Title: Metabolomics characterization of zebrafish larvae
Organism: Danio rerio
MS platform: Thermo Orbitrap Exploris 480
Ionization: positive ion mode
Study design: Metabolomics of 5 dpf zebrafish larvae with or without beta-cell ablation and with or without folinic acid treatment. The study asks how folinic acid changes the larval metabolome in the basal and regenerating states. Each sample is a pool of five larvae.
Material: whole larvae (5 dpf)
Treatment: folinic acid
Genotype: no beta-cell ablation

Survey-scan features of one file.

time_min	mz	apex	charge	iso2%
8.08	125.090	1.2e5	-	-
8.08	140.082	8.5e4	-	-
8.10	385.726	1.0e5	2	-
8.12	260.197	4.5e5	-	-
8.12	241.130	2.4e5	1	-
8.12	230.158	1.3e5	-	-
8.12	104.099	7.7e4	-	-
8.13	178.059	2.5e5	-	-
8.13	276.192	1.1e5	-	-
8.15	116.107	3.4e5	1	-
8.15	540.264	2.0e5	-	-
8.16	261.156	9.0e4	-	-
8.16	129.102	8.7e4	-	-
8.18	446.187	1.2e5	-	-
8.18	290.183	8.5e4	-	-
8.18	159.113	8.3e4	-	-
8.20	246.108	6.2e5	-	-
8.20	269.093	3.3e5	-	-
8.20	249.107	1.6e5	-	-
8.20	245.105	1.3e5	-	-
8.20	237.090	1.1e5	1	-
8.22	199.117	7.8e5	-	-
8.22	222.102	4.3e5	-	-
8.22	245.057	3.0e5	1	-
8.22	198.113	1.4e5	-	-
8.22	239.150	1.2e5	1	-
8.22	199.123	1.2e5	-	-
8.22	182.110	9.8e4	-	-
8.22	202.124	7.9e4	-	-
8.25	104.110	3.4e5	1	-
8.26	368.064	1.3e5	-	-
8.27	274.187	6.2e5	1	-
8.27	242.642	1.3e5	2	-
8.28	114.066	5.6e5	-	-
8.32	81.045	4.8e5	-	-
8.32	87.092	2.1e5	-	-
8.32	104.103	1.2e5	-	-
8.32	156.070	1.1e5	-	-
8.33	262.151	2.9e5	1	-
8.33	90.091	1.5e5	-	-
8.34	428.262	1.7e5	1	-
8.34	708.337	1.1e5	-	-
8.35	105.110	4.3e5	-	-
8.35	234.145	1.2e5	1	-
8.37	279.157	8.3e4	-	-
8.38	204.134	2.9e5	1	-
8.39	215.125	9.7e4	-	-
8.40	129.102	8.6e4	-	-
8.42	85.076	7.5e5	-	-
8.42	87.092	2.4e5	1	-
8.44	114.066	5.6e5	-	-
8.44	81.045	4.2e5	-	-
8.44	246.181	1.4e5	1	-
8.47	74.060	2.1e5	-	-
8.47	177.135	2.0e5	1	-
8.48	102.091	6.4e5	1	-
8.49	276.167	2.0e5	1	-
8.50	100.063	3.2e5	1	-
8.51	87.092	2.6e5	-	-
8.56	122.081	3.7e5	-	-
8.56	242.208	2.8e5	-	-
8.56	246.156	1.8e5	1	-
8.59	81.045	3.7e5	-	-
8.60	114.066	5.7e5	-	-
8.60	164.128	2.9e5	1	-
8.60	100.063	2.1e5	-	-
8.60	74.060	1.9e5	-	-
8.63	248.160	1.6e5	1	-
8.63	262.151	1.0e5	-	-
8.64	81.045	3.8e5	-	-
8.64	232.140	1.2e5	1	-
8.65	104.071	1.2e5	-	-
8.67	85.076	6.5e5	-	-
8.70	121.109	6.3e5	-	-
8.70	137.125	2.0e5	-	-
8.70	104.992	1.6e5	-	-
8.70	161.114	1.5e5	-	-
8.70	77.091	9.6e4	-	-
8.70	289.162	8.5e4	-	-
8.70	218.150	7.8e4	-	-
8.71	114.066	6.2e5	-	-
8.71	81.045	3.6e5	-	-
8.74	121.109	5.3e5	-	-
8.75	104.107	6.5e5	-	-
8.75	138.135	1.5e5	-	-
8.75	244.166	1.4e5	1	-
8.79	87.092	2.9e5	-	-
8.80	85.076	7.8e5	-	-
8.80	114.066	5.8e5	-	-
8.80	117.102	4.4e5	1	-
8.80	101.071	2.3e5	1	-
8.80	128.118	9.9e4	-	-
8.81	100.076	2.0e5	-	-
8.82	87.092	2.2e5	-	-
8.85	130.097	1.3e5	-	-
8.87	81.045	3.4e5	-	-
8.89	160.108	9.9e4	-	-
8.91	87.092	3.1e5	-	-
8.91	102.055	9.4e4	-	-
8.92	118.086	4.4e5	1	-
8.92	106.086	9.8e4	-	-
8.92	194.118	8.2e4	-	-
8.95	103.087	2.6e5	1	-
8.95	119.081	9.4e4	-	-
8.99	246.156	2.1e5	1	-
9.00	218.150	1.1e5	-	-
9.01	196.878	1.0e5	-	-
9.02	160.901	5.3e5	-	-
9.02	156.042	4.4e5	-	-
9.02	194.033	1.4e5	-	-
9.02	300.946	1.0e5	-	-
9.02	78.956	8.2e4	-	-
9.02	202.969	8.1e4	-	-
9.04	114.066	6.7e5	-	-
9.04	119.925	3.6e5	-	-
9.04	120.966	1.9e5	-	-
9.05	274.910	1.3e5	-	-
9.05	356.855	8.4e4	-	-
9.07	530.827	8.9e4	-	-
9.09	470.806	7.4e5	-	-
9.09	512.874	6.3e5	-	-
9.09	318.918	5.6e5	-	-
9.09	668.760	4.0e5	-	-
9.09	231.989	3.0e5	-	-
9.09	276.868	2.9e5	-	-
9.09	310.829	2.4e5	-	-
9.09	192.907	2.3e5	-	-
9.09	214.850	2.2e5	-	-
9.09	506.783	1.8e5	-	-
9.09	654.744	1.5e5	-	-
9.09	456.791	1.4e5	-	-
9.09	376.919	1.3e5	-	-
9.09	180.872	1.3e5	-	-
9.09	752.719	1.2e5	-	-
9.09	236.900	9.4e4	-	-
9.09	392.907	9.3e4	-	-
9.09	532.824	8.6e4	-	-
9.09	376.826	8.0e4	-	-
9.10	764.738	4.9e5	1	-
9.10	610.851	4.3e5	-	-
9.10	416.894	2.9e5	-	-
9.10	727.805	2.3e5	-	-
9.10	83.224	1.3e5	-	-
9.10	100.039	1.1e5	-	-
9.10	586.813	9.5e4	-	-
9.10	746.769	9.4e4	-	-
9.12	222.906	1.1e5	-	-
9.12	410.804	9.2e4	-	-
9.12	234.946	8.0e4	-	-
9.15	100.063	4.0e5	-	-
9.15	74.060	2.8e5	-	-
9.15	99.055	2.5e5	-	-
9.15	75.055	1.4e5	-	-
9.15	111.079	9.5e4	-	-
9.16	616.808	7.6e5	-	-
9.16	696.776	6.5e5	1	46
9.16	500.817	6.5e5	1	49
9.16	826.777	6.5e5	-	-
9.16	315.879	6.2e5	-	-
9.16	668.760	5.9e5	-	-
9.16	766.737	5.6e5	-	-
9.16	862.716	5.6e5	-	-
9.16	334.873	5.0e5	-	-
9.16	794.751	4.9e5	1	38
9.16	518.830	4.6e5	-	-
9.16	402.840	4.3e5	-	-
9.16	695.782	4.2e5	-	-
9.16	472.804	4.1e5	-	-
9.16	278.943	4.1e5	-	-
9.16	305.871	4.0e5	-	-
9.16	745.769	4.0e5	-	-
9.16	708.828	3.7e5	-	-
9.16	864.714	3.6e5	-	-
9.16	609.810	3.6e5	-	-
9.16	714.784	3.4e5	-	-
9.16	812.760	3.0e5	-	-
9.16	83.224	2.9e5	-	-
9.16	498.858	2.8e5	-	-
9.16	688.775	2.7e5	-	-
9.16	652.745	2.6e5	-	-
9.16	408.806	2.4e5	-	-
9.16	750.722	2.4e5	-	-
9.16	738.762	2.4e5	-	-
9.16	584.815	2.4e5	-	-
9.16	892.727	2.2e5	1	-
9.16	787.750	2.1e5	-	-
9.16	842.757	2.0e5	-	-
9.16	140.082	2.0e5	-	-
9.16	413.856	1.9e5	-	-
9.16	743.786	1.9e5	-	-
9.16	707.788	1.9e5	-	-
9.16	404.838	1.8e5	-	-
9.16	319.873	1.8e5	-	-
9.16	836.740	1.7e5	-	-
9.16	177.879	1.7e5	-	-
9.16	224.898	1.7e5	-	-
9.16	850.697	1.6e5	-	-
9.16	611.809	1.4e5	-	-
9.16	117.066	1.4e5	-	-
9.16	99.079	1.2e5	-	-
